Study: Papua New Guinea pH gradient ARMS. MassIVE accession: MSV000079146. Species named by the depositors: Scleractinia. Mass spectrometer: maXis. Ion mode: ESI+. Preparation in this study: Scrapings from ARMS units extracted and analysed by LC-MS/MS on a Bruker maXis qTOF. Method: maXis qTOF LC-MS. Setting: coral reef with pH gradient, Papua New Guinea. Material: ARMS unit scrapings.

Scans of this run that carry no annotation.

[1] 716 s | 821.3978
	157.1217 / 20
	226.9895 / 22
	254.0241 / 12
	280.0163 / 12
	362.9950 / 14
	430.9880 / 22
	487.4926 / 13
	685.5490 / 100
	686.5558 / 32
	687.5563 / 14

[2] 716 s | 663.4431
	158.9886 / 23
	218.9527 / 22
	226.9901 / 100
	362.9885 / 33
	430.9976 / 24
	495.3474 / 32
	551.4172 / 85
	607.4870 / 55
	608.5037 / 28
	609.5142 / 22

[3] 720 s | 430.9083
	90.9920 / 16
	158.8635 / 4
	158.9923 / 100
	160.9967 / 4
	165.0898 / 5
	226.9923 / 46
	228.0028 / 4
	295.1324 / 4
	311.3456 / 13
	386.2665 / 4

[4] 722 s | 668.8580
	158.9791 / 36
	226.9766 / 100
	294.9715 / 15
	362.9646 / 71
	430.9608 / 81
	498.9562 / 29
	566.9536 / 17
	634.9481 / 22
	634.9621 / 28
	666.4863 / 16

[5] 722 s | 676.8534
	226.9749 / 100
	265.9874 / 55
	333.9884 / 21
	336.9645 / 47
	362.9607 / 21
	404.9591 / 27
	430.9523 / 27
	472.9478 / 34
	583.9584 / 31
	634.9846 / 21

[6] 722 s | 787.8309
	158.9755 / 30
	226.9753 / 100
	242.9546 / 59
	362.9697 / 44
	379.9665 / 26
	401.9794 / 30
	430.9580 / 57
	447.9562 / 32
	522.6559 / 57
	605.9758 / 25

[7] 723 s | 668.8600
	158.9695 / 39
	226.9591 / 100
	294.9492 / 18
	362.9411 / 75
	363.9536 / 14
	430.9307 / 80
	431.9422 / 25
	498.9137 / 32
	566.9170 / 20
	634.8959 / 37

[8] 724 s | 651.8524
	158.9661 / 12
	226.9595 / 100
	227.9624 / 20
	242.9400 / 26
	243.9494 / 23
	267.9767 / 12
	294.9496 / 20
	362.9429 / 13
	401.9586 / 13
	430.9333 / 13

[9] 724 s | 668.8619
	158.9642 / 16
	226.9526 / 100
	362.9271 / 42
	363.9419 / 16
	394.8841 / 10
	430.9129 / 43
	498.8983 / 22
	566.8887 / 16
	567.9008 / 14
	635.8771 / 12

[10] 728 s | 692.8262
	90.9762 / 17
	158.9624 / 27
	216.9226 / 30
	226.9539 / 100
	352.8978 / 32
	362.9327 / 23
	420.8804 / 19
	430.9102 / 18
	472.9171 / 22
	653.3157 / 22

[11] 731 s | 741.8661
	158.9601 / 25
	226.9545 / 100
	265.9636 / 56
	268.9387 / 19
	333.9607 / 17
	336.9275 / 57
	362.9238 / 33
	375.9389 / 18
	430.9142 / 21
	472.8992 / 22

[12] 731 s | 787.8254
	158.9666 / 24
	226.9524 / 100
	242.9206 / 23
	243.9440 / 23
	362.9249 / 33
	430.9150 / 19
	430.9528 / 18
	447.9023 / 20
	472.8974 / 24
	522.6005 / 33
